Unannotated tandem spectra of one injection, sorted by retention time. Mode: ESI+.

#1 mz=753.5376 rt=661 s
592.4359:100%|593.4342:39%|610.4418:21%|594.4409:16%|611.4528:14%|718.5273:12%|717.5121:11%|165.0862:11%|425.3517:9%|751.4995:9%

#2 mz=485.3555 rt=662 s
485.3518:100%|483.3517:50%|367.2346:14%|345.7077:14%|145.0917:13%|217.0356:12%|321.2763:12%|332.9585:12%|469.5520:12%|199.1191:12%

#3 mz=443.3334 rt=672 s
443.3346:100%|165.0910:25%|149.0952:24%|119.0848:17%|342.1884:15%|205.1218:14%|341.1755:14%|159.1103:12%|230.1176:12%|107.0829:11%

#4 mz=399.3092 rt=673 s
399.3058:100%|200.0402:9%|135.1152:7%|137.0490:7%|213.0306:7%|159.1143:7%|149.0955:7%|199.0827:7%|271.9753:7%|158.9942:7%

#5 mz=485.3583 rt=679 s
485.3571:100%|482.3781:4%|119.0837:4%|285.1788:4%|166.0918:4%|227.1823:4%|483.3456:3%|279.2683:3%|299.2725:3%|321.2671:3%

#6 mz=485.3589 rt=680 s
485.3585:100%|483.3614:9%|483.3188:6%|134.9075:6%|396.7961:6%|153.0564:6%|245.1519:6%|482.3688:6%|131.0862:5%|285.1757:5%

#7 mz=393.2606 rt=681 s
393.2590:100%|303.1829:22%|355.2118:22%|95.0487:19%|199.0661:18%|201.0369:17%|188.1232:17%|279.1490:17%|302.0025:16%|320.0828:16%

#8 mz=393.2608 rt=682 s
393.2598:100%|121.1030:14%|303.1849:14%|285.1707:14%|95.0856:13%|126.0537:11%|391.2804:11%|181.0633:10%|214.0854:10%|113.0029:10%

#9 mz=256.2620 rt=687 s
256.2603:100%|131.0521:11%|100.0744:10%|161.1302:10%|112.0386:9%|93.0727:9%|97.1061:9%|159.0879:9%|91.0512:9%|139.1092:9%

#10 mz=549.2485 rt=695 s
549.2485:100%|521.2532:33%|522.2549:16%|493.2550:8%|421.2386:8%|433.2007:7%|449.2407:6%|448.2247:5%|475.2142:5%|521.3347:4%

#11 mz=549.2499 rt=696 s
549.2489:100%|521.2553:46%|522.2573:19%|493.2581:13%|523.2641:9%|494.2567:7%|462.1942:7%|422.2406:7%|478.2318:6%|420.2382:6%

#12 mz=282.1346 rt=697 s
252.1249:100%|222.1144:92%|215.1054:42%|207.0904:42%|231.1191:39%|208.0985:37%|214.0989:34%|229.1229:29%|223.1194:28%|202.0998:21%

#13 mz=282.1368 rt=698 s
222.1153:100%|229.1207:62%|208.0931:50%|243.1225:47%|207.0910:38%|252.1243:37%|215.1053:35%|231.1198:32%|214.1022:28%|201.0947:25%

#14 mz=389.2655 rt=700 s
389.2623:100%|245.1675:17%|133.1012:16%|205.0389:16%|323.1913:15%|254.9806:15%|286.0928:15%|386.0174:15%|214.1231:14%|139.0085:13%

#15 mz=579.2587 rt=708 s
535.2703:100%|536.2735:33%|537.2910:16%|501.3634:10%|507.2654:8%|489.2604:7%|433.1827:6%|491.3076:6%|433.2158:6%|221.2288:5%

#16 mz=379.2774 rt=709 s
136.0392:100%|137.0363:20%|154.0498:16%|360.2521:15%|199.0365:14%|279.0992:14%|66.0778:13%|233.0520:13%|111.1148:13%|129.0489:13%

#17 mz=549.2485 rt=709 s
549.2490:100%|521.2521:10%|490.2354:5%|522.2548:4%|462.2392:3%|491.2334:2%|523.2712:2%|493.2561:2%|506.2329:1%|463.2446:1%

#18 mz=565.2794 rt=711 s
565.2808:100%|507.2258:8%|533.2571:7%|535.2437:7%|506.2531:6%|423.3474:5%|479.3508:5%|435.2499:5%|333.2446:5%|508.2381:4%

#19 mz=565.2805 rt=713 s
565.2787:100%|181.0990:13%|507.2355:12%|176.1604:11%|535.2384:11%|389.8899:10%|492.1296:10%|205.1558:9%|508.4414:9%|141.0658:9%

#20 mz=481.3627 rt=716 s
481.3624:100%|461.4249:27%|214.9908:25%|116.0097:24%|462.4279:24%|335.2442:22%|256.0673:22%|283.1117:21%|179.1408:20%|137.9769:19%

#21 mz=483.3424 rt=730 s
483.3449:100%|465.3330:43%|481.3629:26%|481.2950:17%|187.0342:16%|464.4493:15%|481.1276:15%|256.0132:15%|143.0852:14%|462.4267:14%

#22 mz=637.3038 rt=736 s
581.2435:100%|393.0848:37%|525.1807:37%|582.2430:35%|337.0235:33%|637.3026:32%|335.2525:16%|189.1619:14%|526.1873:13%|147.1157:10%

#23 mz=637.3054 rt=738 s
581.2435:100%|525.1790:52%|337.0229:46%|393.0858:42%|582.2469:38%|637.3100:32%|147.1165:13%|526.1829:11%|327.2276:9%|469.1185:9%

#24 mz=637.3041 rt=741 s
581.2444:100%|335.2529:92%|327.2265:88%|337.0215:74%|525.1799:64%|393.0796:46%|637.3026:41%|582.2421:39%|336.2654:27%|147.1176:22%

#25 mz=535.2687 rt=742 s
535.2695:100%|476.2588:4%|507.2740:3%|464.2921:3%|463.2822:3%|477.2568:2%|462.2398:2%|105.0682:2%|447.2113:1%|520.2578:1%

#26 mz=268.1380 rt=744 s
202.0964:100%|238.1258:96%|209.1041:64%|210.1120:62%|195.0905:49%|197.1016:44%|223.1091:40%|194.0855:37%|217.1193:36%|204.1137:29%

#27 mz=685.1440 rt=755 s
679.4498:100%|467.3114:86%|505.3276:85%|438.2909:72%|380.2377:66%|525.3367:64%|554.3767:62%|331.2057:61%|380.2619:61%|409.7815:57%

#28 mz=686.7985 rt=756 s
686.8016:100%|447.2891:41%|438.2778:34%|409.2659:30%|563.3804:30%|505.3426:27%|621.4266:27%|351.7218:26%|175.1357:25%|525.8459:23%

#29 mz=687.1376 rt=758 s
687.1339:100%|563.3774:41%|447.2858:33%|438.2858:30%|409.2637:29%|467.8084:29%|389.2453:27%|186.1253:24%|409.7644:24%|322.7004:21%

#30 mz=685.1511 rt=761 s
438.2941:100%|467.3011:67%|331.2033:55%|409.2636:55%|389.2508:53%|621.4155:53%|409.7654:52%|505.3286:51%|383.2186:50%|496.8246:44%

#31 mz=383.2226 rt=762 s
383.2224:100%|137.0936:19%|176.9802:14%|189.0016:14%|172.9868:13%|187.0031:13%|191.0038:12%|185.0081:12%|177.1579:10%|227.0559:10%

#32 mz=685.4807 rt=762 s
447.2899:100%|467.3082:77%|380.2458:74%|505.3315:71%|383.2250:64%|496.8252:61%|621.4249:60%|186.1228:52%|563.3848:48%|524.3369:46%

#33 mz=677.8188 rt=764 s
467.3167:100%|447.2972:76%|233.1747:74%|175.1302:69%|389.2524:68%|438.2844:66%|621.4216:55%|117.0902:55%|429.2821:52%|505.3257:52%

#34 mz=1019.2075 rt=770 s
1019.2019:100%|157.1197:26%|177.1116:26%|621.4209:24%|679.4649:21%|175.1248:18%|206.1285:17%|506.3372:16%|447.2869:16%|795.5377:16%

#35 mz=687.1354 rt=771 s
687.1326:100%|389.2478:23%|679.4615:20%|621.4246:19%|447.2892:18%|505.3397:18%|438.2850:16%|175.1311:14%|380.2462:14%|563.3789:14%

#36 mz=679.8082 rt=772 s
409.2697:100%|389.2492:80%|447.2920:77%|175.1315:63%|467.3102:62%|380.2458:61%|438.2855:57%|496.3297:56%|563.3733:49%|117.0914:47%

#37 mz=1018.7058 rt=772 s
1018.7122:100%|795.5421:31%|117.0902:29%|737.4969:27%|175.1353:25%|447.2966:23%|621.4197:23%|206.1376:20%|679.4525:18%|159.1483:16%

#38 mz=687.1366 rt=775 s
687.1346:100%|389.2480:24%|447.2910:16%|409.2650:16%|621.4108:15%|505.3302:15%|679.4599:14%|438.2890:13%|313.1952:12%|351.2264:11%

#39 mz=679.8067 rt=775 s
447.2912:100%|438.2884:89%|467.3075:70%|505.3343:69%|496.3252:68%|409.2614:66%|117.0921:61%|233.1733:58%|389.2475:58%|186.1230:58%

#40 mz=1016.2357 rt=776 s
157.1212:100%|233.1743:76%|737.5045:66%|795.5428:54%|115.0771:51%|117.0932:51%|447.2863:50%|911.6182:49%|563.3741:49%|186.1233:45%

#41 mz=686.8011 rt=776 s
686.8044:100%|447.2925:23%|438.2912:18%|467.3097:16%|175.1319:12%|389.2492:12%|505.3336:11%|409.2692:10%|621.4099:10%|679.4606:10%

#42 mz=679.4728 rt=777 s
447.2925:100%|438.2875:98%|117.0901:92%|409.2694:87%|505.3349:83%|389.2514:76%|175.1334:73%|467.3048:73%|525.3569:59%|351.2225:58%

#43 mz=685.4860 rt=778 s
447.2928:100%|505.3369:75%|175.1325:66%|117.0928:60%|563.3801:58%|313.1967:57%|554.3702:53%|438.2865:48%|380.2476:46%|186.1253:42%

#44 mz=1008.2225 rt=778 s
175.1326:100%|737.5037:69%|563.3756:61%|117.0905:61%|795.5475:61%|447.2920:54%|505.3352:52%|233.1761:48%|621.4259:45%|157.1028:42%

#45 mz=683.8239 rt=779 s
467.3141:100%|117.0893:96%|438.2874:91%|679.4633:89%|505.3369:83%|621.4188:78%|175.1311:77%|389.2506:74%|371.2414:60%|447.2923:58%

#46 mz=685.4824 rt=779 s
447.2910:100%|380.2483:89%|621.4267:76%|505.3354:71%|389.2500:65%|496.3289:56%|438.7860:52%|438.2896:49%|679.4607:49%|409.2677:45%

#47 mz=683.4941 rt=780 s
438.2866:100%|447.2890:97%|679.4603:93%|389.2504:72%|175.1312:67%|380.2466:65%|505.3330:65%|621.4208:64%|467.8089:60%|409.2707:57%

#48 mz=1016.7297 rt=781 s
389.2513:100%|175.1317:95%|157.1173:86%|117.0903:83%|853.5866:69%|505.3348:67%|679.4576:67%|115.0742:67%|621.4184:66%|186.1211:60%

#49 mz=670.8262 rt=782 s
175.1313:100%|108.0854:98%|447.2900:89%|389.2499:67%|157.1212:65%|233.1722:55%|137.1066:51%|563.3759:50%|117.0895:49%|115.0746:46%

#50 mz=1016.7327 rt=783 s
175.1310:100%|679.4570:67%|795.5496:65%|186.1227:57%|737.5012:55%|621.4102:50%|505.3376:43%|796.5418:43%|970.6736:43%|331.7305:42%

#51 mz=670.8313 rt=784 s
108.0845:100%|117.0919:69%|175.1324:62%|233.1756:54%|447.2934:45%|505.3317:38%|115.0760:36%|157.1216:33%|389.2500:31%|166.1255:29%

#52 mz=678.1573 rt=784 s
389.2500:100%|409.2674:91%|447.2921:80%|438.2859:72%|467.3088:65%|563.3764:64%|117.0904:57%|380.2465:56%|505.3314:54%|313.1980:51%

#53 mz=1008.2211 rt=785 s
117.0920:100%|175.1315:93%|157.1218:74%|447.2968:73%|233.1733:52%|186.1221:49%|505.3360:48%|563.3734:45%|737.4930:43%|621.4172:38%

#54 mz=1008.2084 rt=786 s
157.1198:100%|679.4529:84%|233.1714:80%|175.1318:77%|389.2484:73%|621.4254:66%|853.5787:64%|117.0915:60%|563.3630:60%|186.1258:60%

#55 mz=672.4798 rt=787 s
117.0908:100%|108.0855:98%|137.1075:84%|175.1317:70%|447.2904:69%|115.0749:47%|157.1214:42%|389.2486:41%|563.3795:34%|505.3316:33%

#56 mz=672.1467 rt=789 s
108.0845:100%|117.0909:99%|175.1324:95%|115.0743:74%|233.1734:63%|621.4209:57%|166.1263:53%|137.1056:52%|505.3362:50%|157.1214:49%

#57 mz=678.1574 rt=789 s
389.2508:100%|447.2937:85%|505.3338:82%|117.0913:82%|438.2841:74%|313.2004:71%|380.2450:68%|409.2666:65%|467.3063:55%|525.3468:55%

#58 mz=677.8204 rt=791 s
409.2650:100%|505.3321:95%|389.2501:91%|467.3082:91%|447.2912:88%|438.2861:87%|117.0908:71%|496.3286:64%|467.8109:63%|175.1320:57%

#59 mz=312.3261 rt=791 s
312.3241:100%|310.3070:14%|256.0687:9%|176.0391:8%|166.1676:6%|140.8851:6%|249.8648:6%|265.1354:6%|214.7724:6%|292.0546:6%

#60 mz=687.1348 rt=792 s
687.1371:100%|438.2884:14%|447.2938:13%|409.2659:11%|679.4555:11%|467.3032:10%|505.3293:9%|496.3261:9%|467.8120:8%|175.1335:8%

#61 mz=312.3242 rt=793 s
312.3242:100%|310.3114:15%|256.0723:11%|263.1809:10%|199.0691:9%|297.9679:7%|258.0723:7%|186.0997:6%|251.7537:6%|171.9959:6%

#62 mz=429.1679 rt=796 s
165.0911:100%|187.0426:25%|203.0147:23%|427.2970:22%|226.0235:19%|145.0154:18%|95.0837:16%|178.9854:16%|201.1643:16%|166.0968:15%

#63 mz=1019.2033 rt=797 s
1019.2103:100%|447.2948:13%|622.4175:13%|737.5035:13%|563.3730:12%|175.1322:12%|117.0902:11%|621.4194:11%|679.4575:11%|186.1192:11%

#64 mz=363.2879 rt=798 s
123.0808:100%|307.2305:64%|179.1418:63%|363.2887:49%|323.1612:26%|109.0680:25%|151.1132:23%|108.0893:22%|163.1106:21%|308.2172:20%

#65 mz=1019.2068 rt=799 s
1019.2080:100%|795.5358:14%|737.4970:12%|563.3766:12%|206.1352:10%|505.3329:10%|117.0908:10%|679.4541:10%|331.2134:10%|447.2965:9%

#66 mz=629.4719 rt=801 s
629.4738:100%|627.4597:57%|627.5984:24%|608.4262:19%|333.1168:17%|217.0420:16%|335.2994:16%|611.4624:15%|123.1164:15%|193.1182:15%

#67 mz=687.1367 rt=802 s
687.1389:100%|380.2480:12%|438.2844:10%|679.4613:9%|447.2917:9%|467.3124:8%|505.3354:8%|409.2632:8%|389.2499:7%|117.0913:7%

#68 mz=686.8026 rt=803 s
686.8027:100%|447.2951:14%|467.3015:13%|409.2687:11%|438.2873:10%|679.4495:9%|563.3790:9%|621.4163:8%|380.2437:8%|389.2505:8%

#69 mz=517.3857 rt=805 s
517.3861:100%|174.0743:24%|225.1079:18%|447.2916:18%|515.4050:18%|247.0537:17%|235.1236:16%|377.0225:16%|284.9581:15%|201.0768:15%

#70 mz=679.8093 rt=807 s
467.3086:100%|409.2649:82%|438.2851:81%|389.2488:81%|447.2917:75%|505.3342:71%|380.2449:63%|496.3272:62%|117.0910:61%|563.3758:53%

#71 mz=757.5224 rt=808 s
757.5210:100%|242.0624:18%|159.1108:17%|505.3337:15%|183.0975:15%|723.4828:14%|389.2462:13%|737.4896:13%|426.7454:12%|573.3653:12%

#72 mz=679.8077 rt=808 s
409.2644:100%|389.2484:79%|438.2899:77%|447.2906:73%|467.3059:72%|438.7904:70%|175.1321:57%|496.3297:53%|380.2431:51%|505.3314:46%

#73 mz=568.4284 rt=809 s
157.0999:100%|159.1163:100%|145.1015:91%|197.1312:69%|143.0850:66%|133.1002:65%|171.1156:63%|195.1145:59%|119.0855:56%|173.1312:54%

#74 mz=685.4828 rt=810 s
438.2836:100%|389.2483:95%|505.3350:90%|467.3050:88%|175.1323:86%|380.2454:85%|157.1035:79%|621.4139:72%|447.2915:70%|679.4595:67%

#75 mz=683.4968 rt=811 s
505.3362:100%|438.2862:91%|409.2632:87%|389.2464:78%|447.2906:69%|563.3739:64%|496.8335:62%|679.4606:60%|467.3039:60%|157.1040:58%

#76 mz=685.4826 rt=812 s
505.3339:100%|447.2911:89%|438.2830:88%|621.4163:80%|389.2477:79%|380.2417:75%|186.1214:72%|409.2650:69%|496.3265:68%|175.1317:66%

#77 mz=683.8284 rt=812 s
447.2914:100%|467.3090:95%|389.2517:78%|380.2452:70%|409.2686:68%|505.3330:64%|563.3790:62%|313.1949:61%|438.2835:56%|496.3232:51%

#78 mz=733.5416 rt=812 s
733.5399:100%|731.4975:17%|713.4975:9%|109.1042:9%|168.1102:9%|261.1370:9%|543.1405:9%|464.2355:8%|72.9143:8%|125.0714:8%

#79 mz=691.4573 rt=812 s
689.5142:100%|688.1364:59%|687.8080:54%|679.4535:32%|157.1016:31%|175.1318:30%|689.6013:23%|157.1172:23%|505.3335:22%|688.4714:22%

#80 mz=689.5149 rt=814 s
687.1352:100%|686.7991:74%|687.4711:72%|689.5187:36%|687.7991:35%|175.1329:5%|687.6315:4%|409.7599:4%|117.0934:3%|563.3699:3%

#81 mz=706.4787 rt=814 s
706.4821:100%|409.2653:26%|184.0685:25%|447.2921:24%|679.4568:21%|467.2999:21%|505.3441:20%|409.7749:17%|686.8129:17%|687.1318:16%

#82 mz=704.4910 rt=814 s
467.3014:100%|184.0735:52%|244.1695:49%|679.4604:46%|380.2426:43%|496.3234:39%|175.1346:39%|679.4423:38%|505.3257:33%|687.1422:32%

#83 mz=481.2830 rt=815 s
481.2816:100%|421.3624:11%|462.4252:10%|335.9728:10%|177.0850:9%|125.0626:9%|461.4239:9%|419.3410:8%|126.0895:8%|255.9403:8%

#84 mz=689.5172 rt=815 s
687.1346:100%|686.7981:89%|687.4681:86%|687.8004:36%|689.5091:20%|687.5875:4%|687.9036:4%|621.4067:4%|175.1332:4%|505.3406:3%

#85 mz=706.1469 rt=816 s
706.1505:100%|447.2890:25%|389.2484:24%|117.0918:23%|525.3455:23%|455.2557:21%|679.4534:21%|525.8455:21%|233.1752:20%|429.2767:19%

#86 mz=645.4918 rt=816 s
645.4899:100%|643.4799:13%|643.3117:5%|284.2168:5%|348.2099:5%|642.4625:5%|516.2795:5%|97.0730:5%|273.1410:5%|281.1255:5%

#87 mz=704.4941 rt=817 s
438.2849:100%|505.3335:88%|680.4785:80%|447.2820:76%|563.3712:75%|157.1034:74%|467.3089:74%|313.1985:73%|331.2086:67%|679.4519:66%

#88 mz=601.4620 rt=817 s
601.4622:100%|599.4363:4%|228.9978:4%|322.2704:3%|599.4008:3%|234.2312:3%|179.0080:2%|202.1632:2%|121.8690:2%|557.3995:2%

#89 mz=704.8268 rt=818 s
438.2871:100%|409.2657:65%|447.2971:60%|438.7929:57%|621.4202:54%|505.3367:53%|679.4496:50%|525.8423:43%|389.2558:42%|563.3735:41%

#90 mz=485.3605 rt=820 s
485.3611:100%|483.3411:62%|330.8083:11%|244.0300:11%|436.3372:10%|133.0968:10%|415.3615:10%|446.1913:10%|306.1310:9%|236.0722:9%

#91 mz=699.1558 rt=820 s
438.2871:100%|467.8130:95%|380.2460:80%|438.7870:77%|175.1276:76%|496.3316:74%|409.2622:69%|389.2470:67%|467.3136:57%|233.1685:55%

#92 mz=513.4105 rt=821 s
513.4126:100%|412.2438:2%|511.3640:1%|511.2812:1%|238.0481:1%|256.2682:1%|281.7490:1%|427.2296:1%|107.0851:1%|328.6533:1%

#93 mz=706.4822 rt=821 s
706.4841:100%|409.2668:13%|621.4150:12%|563.3657:12%|389.2487:11%|233.1701:11%|679.4417:10%|505.3325:10%|554.3740:10%|371.2397:10%

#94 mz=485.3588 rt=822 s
485.3602:100%|483.3411:45%|345.2391:10%|118.0180:9%|184.8984:9%|398.0409:9%|166.0599:9%|177.9934:9%|165.8372:8%|101.0732:8%

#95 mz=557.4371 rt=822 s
557.4387:100%|555.4333:6%|323.2344:6%|449.5227:6%|142.9332:5%|555.3815:5%|431.1003:5%|450.6739:5%|327.1955:5%|283.2223:5%

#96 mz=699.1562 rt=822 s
351.2227:100%|409.2686:95%|447.2895:93%|438.2897:89%|380.2445:75%|389.2450:73%|175.1342:69%|505.3336:68%|313.1924:60%|496.3259:58%

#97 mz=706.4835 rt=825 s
706.4854:100%|467.3102:11%|447.2881:11%|389.2538:10%|438.2908:9%|496.3291:9%|409.2638:8%|186.1253:8%|380.2471:8%|679.4568:7%

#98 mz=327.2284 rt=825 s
327.2237:100%|256.2619:26%|284.3009:22%|220.8598:20%|325.2258:18%|235.9000:16%|256.9465:15%|214.1090:15%|152.0379:14%|204.1097:14%

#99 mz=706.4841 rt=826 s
706.4826:100%|438.2882:11%|679.4592:10%|389.2533:8%|525.3489:8%|380.2437:8%|447.2851:7%|496.8341:7%|505.3305:7%|554.3883:7%

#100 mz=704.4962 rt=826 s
438.2840:100%|389.2529:94%|380.2483:84%|679.4644:84%|447.2925:80%|496.3316:80%|313.1985:77%|409.2657:76%|175.1295:76%|467.8156:72%

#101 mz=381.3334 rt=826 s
381.3324:100%|230.0702:12%|129.0474:12%|157.8296:12%|333.2533:11%|101.0713:11%|156.0815:11%|249.1460:11%|189.0052:11%|277.1537:11%

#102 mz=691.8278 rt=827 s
175.1324:100%|166.1271:65%|117.0918:65%|108.0856:64%|447.3035:61%|137.1045:56%|244.1658:56%|157.1204:53%|233.1728:47%|505.3368:46%

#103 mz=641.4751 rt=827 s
641.4741:100%|639.4611:41%|233.1543:17%|346.2021:16%|194.0364:15%|348.2248:14%|603.3964:14%|162.8990:13%|475.2865:13%|181.9535:12%

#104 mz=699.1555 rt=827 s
447.2922:100%|467.3086:99%|409.2645:85%|389.2489:83%|496.3314:70%|117.0910:69%|175.1315:61%|438.2877:57%|186.1242:52%|467.8121:50%

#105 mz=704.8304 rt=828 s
409.2682:100%|621.4241:85%|438.2860:77%|380.2461:69%|679.4614:67%|467.3084:64%|447.2900:63%|496.3291:53%|157.1034:48%|505.3315:47%

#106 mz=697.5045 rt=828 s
409.2639:100%|438.2868:95%|447.2935:85%|505.3367:81%|496.3280:78%|467.8040:77%|389.2506:67%|175.1325:65%|186.1241:65%|467.3104:58%

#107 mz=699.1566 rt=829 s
409.2630:100%|438.2866:96%|175.1298:76%|467.3066:71%|380.2450:62%|505.3342:60%|447.2881:58%|117.0911:45%|496.3242:45%|389.2510:39%

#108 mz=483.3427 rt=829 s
483.3429:100%|481.2586:15%|215.0639:8%|464.4500:7%|405.2074:7%|439.3540:7%|481.3463:6%|303.9750:6%|441.2910:6%|414.3938:6%

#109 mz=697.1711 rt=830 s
438.2863:100%|467.3068:98%|409.2655:98%|447.2902:91%|380.2434:80%|389.2497:79%|496.3268:52%|409.7697:49%|505.3364:47%|186.1240:47%

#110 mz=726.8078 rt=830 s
726.8065:100%|680.8070:35%|179.0669:33%|706.1490:31%|706.5063:31%|706.8265:29%|371.2281:27%|706.4925:23%|313.1962:22%|197.1122:21%

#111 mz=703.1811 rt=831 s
438.2837:100%|467.3090:95%|389.2490:88%|496.3251:84%|505.3352:82%|175.1326:72%|621.4148:71%|447.2928:71%|438.7902:69%|525.3508:69%

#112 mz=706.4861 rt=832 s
706.4868:100%|621.4145:9%|447.2930:7%|389.2518:7%|409.2660:6%|438.7872:6%|505.3393:6%|438.2880:6%|380.2435:6%|679.4587:5%

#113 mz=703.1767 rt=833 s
447.2917:100%|409.2678:87%|496.3275:80%|467.3100:80%|679.4648:73%|525.3503:69%|389.2508:66%|117.0906:66%|467.8133:61%|438.2884:61%

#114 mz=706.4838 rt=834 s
706.4826:100%|438.2871:9%|467.3064:8%|447.2897:8%|389.2499:7%|409.2629:7%|679.4612:7%|505.3346:6%|525.3493:6%|621.4200:6%

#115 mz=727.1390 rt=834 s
727.1428:100%|706.1442:76%|706.4832:57%|706.8209:54%|179.0700:38%|707.1341:28%|563.3668:28%|409.2673:23%|467.3184:21%|679.4641:20%

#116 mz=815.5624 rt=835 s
815.5620:100%|808.1730:8%|505.3356:8%|737.4838:8%|621.4054:7%|175.1313:7%|409.1933:7%|813.5502:7%|215.1397:7%|331.2137:7%

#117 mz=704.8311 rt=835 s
438.2867:100%|447.2921:75%|389.2519:72%|409.2643:69%|467.3074:69%|380.2483:61%|496.3287:54%|679.4594:49%|467.8157:49%|563.3732:47%

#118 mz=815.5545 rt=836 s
815.5543:100%|117.0898:9%|389.2419:7%|505.3279:7%|651.3678:7%|331.2058:6%|437.2842:6%|259.0726:6%|359.1641:6%|622.4448:5%

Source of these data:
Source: Homo sapiens
Instrument: maXis
Study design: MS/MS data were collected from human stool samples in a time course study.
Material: stool
Method: maXis instrument, MS/MS
Data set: Human Stool Study from Human Stool
MassIVE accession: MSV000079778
